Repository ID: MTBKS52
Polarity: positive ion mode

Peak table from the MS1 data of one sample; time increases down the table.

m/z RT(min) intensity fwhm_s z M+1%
100.010 6.10 7.1e0 4 - -
493.149 6.11 1.2e1 5 - -
199.991 6.11 9.1e0 4 - -
629.149 6.11 2.7e1 5 - -
111.521 6.12 8.1e0 3 - -
671.192 6.13 2.4e1 4 - -
691.215 6.13 1.3e1 5 - -
616.156 6.13 6.1e0 5 - -
115.970 6.14 1.7e1 9 - -
177.055 6.17 7.1e0 4 - -
149.958 6.19 8.1e0 4 - -
824.332 6.20 1.7e1 7 - -
158.005 6.20 1.4e1 3 - -
186.959 6.21 4.7e1 13 - -
112.519 6.21 6.1e0 5 - -
823.343 6.22 4.1e1 3 - -
115.078 6.22 1.7e1 3 - -
184.983 6.22 1.4e1 4 - -
255.025 6.23 1.9e1 3 - -
111.984 6.24 2.0e1 16 - -
182.983 6.26 1.7e1 5 - -
111.519 6.26 1.1e1 5 - -
139.992 6.27 1.5e1 4 - -
509.153 6.28 1.4e1 4 - -
673.219 6.28 6.1e0 3 - -
115.968 6.29 1.8e1 7 - -
161.133 6.29 1.5e1 5 - -
433.135 6.29 8.1e0 4 - -
481.322 6.30 5.1e1 6 - -
431.140 6.30 2.4e1 5 - -
283.242 6.30 1.0e1 3 - -
430.135 6.31 5.2e1 5 - -
169.979 6.31 2.1e1 4 - -
158.008 6.31 1.6e1 6 - -
130.003 6.31 7.1e0 4 - -
257.227 6.32 2.7e1 4 - -
669.184 6.33 4.3e1 4 - -
143.958 6.35 9.6e0 5 - -
479.162 6.36 1.4e1 4 - -
165.985 6.36 6.1e0 8 - -
